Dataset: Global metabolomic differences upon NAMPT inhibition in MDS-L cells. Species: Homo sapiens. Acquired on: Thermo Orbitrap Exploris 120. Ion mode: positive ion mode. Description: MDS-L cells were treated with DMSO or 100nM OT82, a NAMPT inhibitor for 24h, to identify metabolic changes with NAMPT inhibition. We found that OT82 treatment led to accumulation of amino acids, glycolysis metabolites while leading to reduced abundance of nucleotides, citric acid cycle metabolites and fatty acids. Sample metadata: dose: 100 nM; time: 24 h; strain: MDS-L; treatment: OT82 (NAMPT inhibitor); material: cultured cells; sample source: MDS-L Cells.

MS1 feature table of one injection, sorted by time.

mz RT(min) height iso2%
91.505 0.02 2.6e5 -
115.964 0.03 3.2e5 -
105.520 0.03 2.2e5 -
219.473 0.03 3.2e4 -
163.133 0.03 3.1e4 -
87.505 0.03 7.8e4 -
77.500 0.04 5.4e4 -
94.012 0.04 4.5e4 -
155.967 0.04 4.1e4 -
105.520 0.05 3.3e5 -
119.536 0.05 5.0e4 -
288.890 0.05 4.9e4 -
138.995 0.05 3.5e4 -
74.096 0.05 4.7e5 -
87.506 0.05 9.3e4 -
69.494 0.05 3.2e4 -
251.929 0.05 3.1e4 -
140.981 0.05 3.1e4 -
160.972 0.06 1.5e5 -
264.873 0.06 1.0e5 -
184.485 0.06 7.2e4 -
213.946 0.06 5.2e4 -
183.021 0.06 3.4e4 -
142.050 0.06 3.4e4 -
126.972 0.06 4.6e5 -
195.993 0.06 3.9e5 -
142.962 0.06 2.7e5 -
142.959 0.06 2.2e5 -
110.520 0.06 2.0e5 -
200.000 0.06 2.0e5 -
114.964 0.06 2.0e5 -
138.480 0.06 1.7e5 -
152.995 0.06 1.6e5 -
112.967 0.06 1.6e5 -
181.988 0.06 1.5e5 -
160.964 0.06 7.5e4 -
118.943 0.06 5.1e4 -
173.978 0.06 5.0e4 -
201.976 0.06 4.2e4 -
249.939 0.06 3.2e4 -
155.987 0.06 3.1e4 -
114.961 0.06 3.1e4 -
100.014 0.07 4.1e5 -
89.008 0.07 4.1e5 -
167.999 0.07 3.2e5 -
119.029 0.07 2.0e5 -
156.991 0.07 1.9e5 -
114.967 0.07 1.7e5 -
105.016 0.07 1.7e5 -
285.894 0.07 1.6e5 -
77.001 0.07 1.3e5 -
78.500 0.07 9.8e4 -
113.029 0.07 9.6e4 -
129.979 0.07 9.5e4 -
318.887 0.07 9.4e4 -
99.515 0.07 8.0e4 -
127.972 0.07 7.0e4 -
141.995 0.07 7.0e4 -
100.932 0.07 6.9e4 -
125.964 0.07 6.2e4 -
246.862 0.07 6.2e4 -
249.957 0.07 6.0e4 -
191.001 0.07 5.9e4 -
282.883 0.07 5.5e4 -
221.985 0.07 4.4e4 -
277.905 0.07 4.0e4 -
170.985 0.07 3.8e4 -
320.884 0.07 3.7e4 -
178.975 0.07 3.6e4 -
149.045 0.07 3.4e4 -
326.920 0.07 3.3e4 -
221.994 0.07 3.3e4 -
183.988 0.07 4.5e5 -
115.964 0.07 4.1e5 -
154.967 0.07 2.8e5 -
328.915 0.07 2.1e5 -
140.962 0.07 2.1e5 -
109.522 0.07 2.0e5 -
143.959 0.07 1.9e5 -
101.012 0.07 1.7e5 -
183.986 0.07 1.7e5 -
116.524 0.07 1.3e5 -
178.991 0.07 1.1e5 -
149.988 0.07 9.3e4 -
286.892 0.07 7.3e4 -
163.984 0.07 7.0e4 -
155.991 0.07 6.8e4 -
196.994 0.07 6.7e4 -
154.979 0.07 6.4e4 -
197.001 0.07 6.0e4 -
290.913 0.07 5.0e4 -
122.964 0.07 4.9e4 -
359.819 0.07 4.7e4 -
69.495 0.07 4.2e4 -
153.993 0.07 4.2e4 -
150.996 0.07 4.1e4 -
94.012 0.07 3.9e4 -
224.465 0.07 3.8e4 -
106.022 0.07 3.4e4 -
224.949 0.07 3.2e4 -
305.899 0.08 2.9e5 -
90.005 0.08 2.5e5 -
108.518 0.08 2.3e5 -
173.985 0.08 9.4e4 -
181.996 0.08 8.4e4 -
158.972 0.08 8.1e4 -
86.506 0.08 7.9e4 -
114.022 0.08 6.3e4 -
318.792 0.08 5.2e4 -
143.997 0.08 9.6e4 -
179.493 0.08 8.2e4 -
183.982 0.08 6.4e4 -
67.996 0.08 5.9e4 -
193.989 0.08 5.3e4 -
336.803 0.08 5.2e4 -
119.014 0.08 4.7e4 -
318.908 0.08 4.0e4 -
84.960 0.08 3.6e4 -
70.991 0.08 3.6e4 -
74.060 0.08 3.5e4 -
104.522 0.08 3.4e4 -
303.904 0.08 4.3e4 -
339.860 0.08 4.1e4 -
300.920 0.08 3.3e4 -
137.964 0.08 3.2e4 -
179.064 0.08 3.0e4 -
105.016 0.09 1.2e5 -
96.010 0.09 5.5e4 -
307.900 0.09 5.3e4 -
196.997 0.09 3.0e4 -
156.991 0.09 2.0e5 -
96.045 0.09 3.2e4 -
112.520 0.10 9.0e4 -
125.536 0.10 7.5e4 -
127.979 0.10 5.7e4 -
151.937 0.10 4.0e4 -
167.944 0.10 2.9e4 -
161.970 0.11 1.9e5 -
165.983 0.11 1.0e5 -
133.975 0.11 7.0e4 -
87.506 0.11 5.5e4 -
142.050 0.11 4.7e4 -
114.027 0.11 4.0e4 -
115.050 0.11 3.0e4 -
135.970 0.11 4.8e4 -
159.065 0.11 3.3e4 -
127.075 0.11 3.3e4 -
163.133 0.11 3.3e4 -
197.985 0.11 3.1e4 -
101.012 0.12 1.6e5 -
105.520 0.12 2.3e5 -
153.091 0.12 3.2e4 -
97.010 0.12 3.1e4 -
101.012 0.13 1.4e5 -
170.985 0.13 4.2e4 -
201.973 0.14 5.2e4 -
165.091 0.14 3.3e4 -
119.517 0.15 3.9e4 -
161.970 0.16 1.4e5 -
207.985 0.16 5.3e4 -
120.027 0.17 5.1e4 -
270.887 0.17 3.7e4 -
95.044 0.17 3.4e4 -
115.964 0.17 3.3e5 -
119.029 0.17 9.4e4 -
113.029 0.17 5.4e4 -
140.070 0.17 3.2e4 -
133.975 0.18 7.2e4 -
78.999 0.19 1.1e5 -
255.376 0.19 7.1e4 -
96.961 0.19 6.3e4 -
252.886 0.19 4.3e4 -
291.378 0.19 3.2e4 -
97.992 0.19 3.0e4 -
292.376 0.19 9.6e4 -
231.916 0.19 4.0e4 -
82.022 0.20 5.0e4 -
110.009 0.20 3.0e4 -
148.977 0.20 2.8e5 -
143.959 0.20 1.4e5 -
112.520 0.20 1.0e5 -
317.900 0.20 4.3e4 -
115.964 0.21 3.2e5 -
119.029 0.21 1.0e5 -
128.951 0.21 4.9e4 -
156.991 0.21 1.6e5 -
273.892 0.21 5.7e4 -
217.034 0.21 3.2e4 -
467.801 0.21 4.6e4 -
86.060 0.21 3.1e4 -
187.960 0.22 3.9e4 -
68.993 0.22 4.7e5 -
100.014 0.22 3.1e5 -
87.506 0.22 4.4e4 -
143.997 0.23 9.6e4 -
299.258 0.23 3.7e4 -
249.957 0.23 3.3e4 -
186.131 0.23 3.2e4 -
127.039 0.23 4.3e5 -
148.977 0.23 3.0e5 -
